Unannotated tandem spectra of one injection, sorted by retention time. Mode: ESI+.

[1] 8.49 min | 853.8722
258.1242 : 162
403.1649 : 87
438.2016 : 85
521.2372 : 88
539.2477 : 100
560.2495 : 149
578.2590 : 240
579.2625 : 140
596.2686 : 135
597.2698 : 77
649.2970 : 119
667.3074 : 87
715.3442 : 95
817.3638 : 202
818.3678 : 91
835.3766 : 999
836.3795 : 608
837.3803 : 233

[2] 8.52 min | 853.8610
258.1230 : 169
315.1431 : 91
438.2033 : 119
474.2018 : 84
521.2394 : 148
560.2466 : 169
578.2593 : 312
579.2625 : 112
596.2706 : 134
597.2742 : 82
649.2977 : 148
715.3415 : 123
764.3390 : 85
817.3671 : 169
818.3647 : 94
835.3759 : 999
836.3801 : 610
837.3798 : 198

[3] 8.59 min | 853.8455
247.1118 : 67
258.1233 : 103
403.1645 : 73
416.1923 : 64
438.2001 : 70
521.2385 : 94
560.2478 : 112
578.2599 : 288
579.2629 : 83
596.2695 : 113
649.2950 : 81
715.3439 : 95
764.3380 : 81
817.3660 : 191
818.3641 : 77
835.3765 : 999
836.3792 : 430
837.3801 : 128

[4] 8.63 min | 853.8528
247.1109 : 65
258.1242 : 93
315.1450 : 109
403.1628 : 68
438.2005 : 71
521.2374 : 65
539.2491 : 78
560.2484 : 119
578.2582 : 264
579.2621 : 106
596.2706 : 124
649.2950 : 69
715.3409 : 74
817.3652 : 166
818.3656 : 98
835.3761 : 999
836.3766 : 598
837.3817 : 147

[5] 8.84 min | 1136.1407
161.0812 : 82
171.1380 : 191
189.1488 : 190
245.1021 : 67
253.1071 : 200
257.1010 : 81
271.1172 : 535
272.1199 : 88
281.1745 : 106
289.1268 : 221
303.1422 : 67
307.1385 : 300
321.1541 : 999
322.1572 : 165
349.2215 : 401
350.2249 : 86
431.1896 : 129
467.2096 : 121

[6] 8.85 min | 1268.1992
171.1386 : 123
189.1485 : 98
245.1014 : 55
253.1068 : 139
257.1018 : 98
271.1175 : 407
272.1208 : 67
275.1121 : 65
289.1275 : 132
293.1225 : 64
307.1383 : 223
321.1543 : 999
322.1573 : 139
349.2216 : 307
350.2239 : 65
431.1902 : 98
439.1799 : 227
467.2117 : 100

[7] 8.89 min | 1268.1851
171.1383 : 106
189.1486 : 97
253.1068 : 127
257.1014 : 90
271.1175 : 366
272.1205 : 62
275.1124 : 59
289.1279 : 113
293.1225 : 62
307.1384 : 247
321.1544 : 999
322.1571 : 166
349.2217 : 312
350.2246 : 72
431.1897 : 105
439.1802 : 247
467.2112 : 107
481.2266 : 62

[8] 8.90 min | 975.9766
161.0805 : 87
171.1377 : 315
189.1488 : 122
239.0906 : 108
245.1021 : 130
253.1071 : 279
257.1016 : 157
271.1176 : 651
272.1214 : 103
281.1746 : 87
289.1274 : 186
307.1380 : 270
321.1537 : 999
322.1573 : 198
349.2217 : 379
431.1892 : 95
439.1803 : 135
467.2114 : 95

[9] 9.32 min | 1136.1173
161.0809 : 68
171.1386 : 260
189.1492 : 137
239.0914 : 55
253.1064 : 215
257.1020 : 85
271.1172 : 555
272.1209 : 81
281.1745 : 82
289.1282 : 154
307.1382 : 209
321.1538 : 999
322.1580 : 153
349.2219 : 341
350.2251 : 58
399.1646 : 58
431.1906 : 117
467.2121 : 97

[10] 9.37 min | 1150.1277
171.1387 : 168
172.1419 : 34
189.1490 : 131
253.1064 : 39
271.1173 : 202
272.1210 : 30
281.1747 : 62
289.1273 : 53
303.1439 : 53
321.1548 : 999
322.1573 : 147
349.2220 : 290
350.2250 : 65
481.2262 : 50

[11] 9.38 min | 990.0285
161.0810 : 71
171.1384 : 195
172.1436 : 32
189.1483 : 115
271.1163 : 188
272.1201 : 58
281.1736 : 63
282.1777 : 36
285.1341 : 43
289.1290 : 79
303.1429 : 61
321.1541 : 999
322.1565 : 205
331.2143 : 40
349.2213 : 235
350.2235 : 92
481.2274 : 44

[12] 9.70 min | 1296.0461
171.1373 : 130
189.1490 : 78
245.1025 : 81
253.1064 : 140
257.1012 : 81
271.1174 : 331
272.1214 : 77
281.1747 : 69
289.1272 : 139
307.1378 : 159
321.1536 : 999
322.1576 : 177
335.2071 : 77
349.2213 : 357
431.1891 : 176
467.2105 : 85
481.2255 : 117
1149.5933 : 91

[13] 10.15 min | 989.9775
161.0811 : 113
171.1386 : 339
172.1425 : 54
189.1490 : 206
253.1068 : 54
271.1177 : 328
272.1191 : 66
281.1750 : 95
285.1320 : 68
289.1265 : 66
303.1443 : 109
321.1540 : 999
322.1576 : 150
349.2205 : 274
350.2269 : 85
772.5000 : 52
829.4417 : 55
941.4255 : 61

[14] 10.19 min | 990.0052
161.0812 : 57
171.1384 : 336
172.1421 : 46
189.1489 : 174
217.1082 : 57
253.1053 : 49
259.1165 : 47
271.1177 : 234
272.1208 : 54
281.1749 : 108
285.1330 : 45
289.1272 : 87
303.1440 : 83
321.1536 : 999
322.1579 : 205
349.2215 : 233
350.2243 : 55
829.4394 : 53

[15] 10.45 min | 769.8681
211.1696 : 153
219.2105 : 583
225.1848 : 237
237.2214 : 999
238.2254 : 140
253.2153 : 173
255.2318 : 596
293.2465 : 249
309.2409 : 195
311.2569 : 715
329.2681 : 506
330.2706 : 136
465.3920 : 240
479.4064 : 145
547.4686 : 223
565.4808 : 253
566.4849 : 159
583.4909 : 226

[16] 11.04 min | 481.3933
319.0926 : 999
320.0957 : 250
321.0881 : 118
376.1168 : 77

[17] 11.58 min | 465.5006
319.0933 : 999
320.0960 : 212
321.0893 : 101

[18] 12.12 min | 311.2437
180.9896 : 31
208.9843 : 108
209.9914 : 126
210.9984 : 58
222.9989 : 178
237.0154 : 72
251.0312 : 89
265.0820 : 57
293.0772 : 999
294.0800 : 125
295.0729 : 71

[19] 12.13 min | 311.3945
208.9843 : 92
209.9921 : 128
210.9996 : 62
222.9995 : 140
237.0146 : 57
251.0311 : 98
265.0831 : 32
293.0778 : 999
294.0805 : 127
295.0743 : 60

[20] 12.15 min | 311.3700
208.9836 : 83
209.9916 : 91
210.9994 : 59
222.9993 : 135
237.0145 : 61
251.0301 : 58
265.0825 : 46
293.0776 : 999
294.0807 : 141
295.0731 : 81

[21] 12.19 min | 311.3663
208.9834 : 71
209.9919 : 100
210.9985 : 51
222.9998 : 140
224.0038 : 39
237.0148 : 45
251.0304 : 87
265.0822 : 37
293.0773 : 999
294.0802 : 131
295.0742 : 46

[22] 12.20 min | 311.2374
208.9839 : 107
209.9909 : 87
210.9971 : 68
222.9990 : 136
237.0139 : 64
251.0298 : 83
252.0324 : 35
259.0886 : 34
293.0774 : 999
294.0798 : 151
295.0730 : 36

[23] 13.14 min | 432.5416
147.1182 : 77
156.1025 : 61
175.1483 : 206
195.1373 : 69
303.2316 : 999
304.2357 : 259

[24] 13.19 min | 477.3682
147.1178 : 32
303.2310 : 295
304.2347 : 71
432.3109 : 999
433.3142 : 305
434.3135 : 78
449.3340 : 30
454.2913 : 75
460.2678 : 34

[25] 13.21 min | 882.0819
303.2315 : 281
304.2346 : 64
432.3101 : 132
433.3124 : 50
451.2833 : 54
454.2930 : 999
455.2953 : 193

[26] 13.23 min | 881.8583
303.2319 : 279
304.2344 : 53
432.3105 : 236
433.3138 : 64
451.2832 : 57
454.2927 : 999
455.2957 : 189
863.6160 : 51

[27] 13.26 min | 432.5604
147.1181 : 54
156.1025 : 65
175.1482 : 127
187.1494 : 45
189.1646 : 48
285.2220 : 50
303.2319 : 999
304.2348 : 265

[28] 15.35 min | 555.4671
351.2824 : 42
555.4653 : 999

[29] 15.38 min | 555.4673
351.2780 : 142
555.4658 : 999

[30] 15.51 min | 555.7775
351.2792 : 999

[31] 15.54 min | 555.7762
351.2774 : 999
352.2802 : 422

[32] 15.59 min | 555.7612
205.1923 : 119
351.2794 : 999
352.2838 : 312

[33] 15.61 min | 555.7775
351.2781 : 999
352.2819 : 274
353.2893 : 89

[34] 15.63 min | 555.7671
205.1937 : 36
351.2784 : 999
352.2817 : 297
353.2860 : 41

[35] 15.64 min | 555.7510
205.1961 : 54
351.2782 : 999
352.2817 : 315
353.2853 : 42

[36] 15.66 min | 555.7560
205.1942 : 31
282.2772 : 46
351.2787 : 999
352.2811 : 284
353.2851 : 32

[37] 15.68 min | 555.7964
205.1952 : 39
282.2791 : 52
351.2791 : 999
352.2813 : 345
353.2839 : 41

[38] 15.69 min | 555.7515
351.2784 : 999
352.2809 : 366
353.2869 : 53

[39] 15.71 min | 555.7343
351.2785 : 999
352.2816 : 195
353.2859 : 59
487.4026 : 43

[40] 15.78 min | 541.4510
337.2625 : 121
541.4496 : 999

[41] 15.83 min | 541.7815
199.1229 : 73
200.1302 : 170
205.1975 : 76
337.2628 : 999
338.2671 : 200
339.2670 : 88

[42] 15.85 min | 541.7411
200.1323 : 144
201.1378 : 89
205.1957 : 63
313.2704 : 63
337.2628 : 999
338.2659 : 240
339.2695 : 65

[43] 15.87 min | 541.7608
200.1302 : 194
205.1950 : 81
331.2823 : 65
337.2623 : 999
338.2659 : 350
339.2688 : 66
353.2675 : 71
524.3828 : 116
524.8862 : 75
525.3808 : 89

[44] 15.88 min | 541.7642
200.1311 : 95
313.2741 : 74
331.2835 : 169
337.2636 : 999
338.2671 : 307
353.2659 : 71
524.3792 : 280
524.8804 : 65

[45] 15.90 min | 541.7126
200.1322 : 132
313.2706 : 68
331.2849 : 134
337.2637 : 999
338.2653 : 232
350.2552 : 72
359.2438 : 85
523.3926 : 65
524.3787 : 114
524.8818 : 141
525.3842 : 111
525.8809 : 75

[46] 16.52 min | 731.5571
285.2554 : 95
292.2607 : 74
304.2986 : 192
362.3051 : 205
363.3069 : 130
364.3181 : 149
552.5119 : 152
559.5032 : 98
568.5095 : 102
569.5085 : 154
570.5228 : 495
571.5242 : 244
587.5217 : 229
588.5316 : 999
589.5356 : 438
590.5393 : 143
591.4978 : 222
660.5297 : 205

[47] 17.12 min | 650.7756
268.2644 : 87
283.2627 : 44
383.2523 : 55
426.2958 : 44
509.4918 : 999
510.4941 : 389
511.4963 : 92
636.5284 : 75

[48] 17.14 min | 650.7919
268.2640 : 174
383.2544 : 48
509.4912 : 999
510.4938 : 563
511.4949 : 86
636.5328 : 91

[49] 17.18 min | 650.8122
268.2641 : 124
426.2917 : 46
509.4908 : 999
510.4940 : 344
511.4983 : 79
512.5007 : 45

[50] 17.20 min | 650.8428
211.2420 : 53
268.2677 : 88
283.2622 : 37
285.2786 : 37
358.7286 : 53
383.2542 : 56
426.2998 : 44
509.4909 : 999
510.4939 : 362
511.4965 : 75
636.5298 : 55

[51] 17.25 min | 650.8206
211.2418 : 49
268.2625 : 132
383.2568 : 58
509.4913 : 999
510.4931 : 404
511.4985 : 128
605.4865 : 60

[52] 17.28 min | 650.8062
268.2631 : 108
383.2525 : 51
509.4912 : 999
510.4947 : 451
511.5009 : 129

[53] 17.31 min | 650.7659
268.2657 : 80
383.2554 : 48
509.4916 : 999
510.4948 : 420
511.4977 : 112
512.4991 : 60

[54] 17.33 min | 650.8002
268.2632 : 118
283.2621 : 47
509.4907 : 999
510.4955 : 376
511.4996 : 77

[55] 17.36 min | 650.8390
268.2641 : 199
269.2683 : 54
383.2545 : 59
509.4913 : 999
510.4956 : 536
511.4967 : 146

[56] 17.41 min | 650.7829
268.2633 : 65
327.6625 : 79
383.2553 : 36
509.4913 : 999
510.4954 : 470
511.4973 : 124

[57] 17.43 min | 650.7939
267.2701 : 46
268.2625 : 74
383.2524 : 48
509.4914 : 999
510.4941 : 459
511.4965 : 160
547.5016 : 39

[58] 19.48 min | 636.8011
180.0438 : 62
211.2420 : 95
241.2529 : 82
269.2831 : 999
270.2872 : 252
285.2776 : 170
337.2719 : 95
338.2765 : 67
365.2444 : 98
383.2558 : 140
384.2573 : 57
495.5103 : 71
496.5122 : 58
593.4884 : 464
594.4926 : 205
595.4949 : 69
622.5101 : 53

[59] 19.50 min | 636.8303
211.2424 : 104
241.2536 : 83
269.2832 : 999
270.2861 : 179
271.2893 : 52
285.2780 : 193
286.2812 : 52
337.2731 : 217
338.2781 : 50
339.2846 : 49
365.2413 : 88
383.2549 : 205
495.5109 : 149
593.4876 : 679
594.4926 : 232
595.4990 : 64
599.4985 : 47
628.4739 : 48

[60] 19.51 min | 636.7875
211.2416 : 62
241.2551 : 97
269.2835 : 999
270.2874 : 284
285.2787 : 323
286.2819 : 102
337.2722 : 136
338.2795 : 56
365.2420 : 151
383.2553 : 360
384.2578 : 85
495.5140 : 132
593.4880 : 728
594.4939 : 198
595.4915 : 51
622.5189 : 56
634.5436 : 47

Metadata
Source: Sorangium cellulosum
Instrument: maXis 4G
Method: SPL-MS2
Medium: M medium
Extract: culture extract
Strain: So ce38
Dataset: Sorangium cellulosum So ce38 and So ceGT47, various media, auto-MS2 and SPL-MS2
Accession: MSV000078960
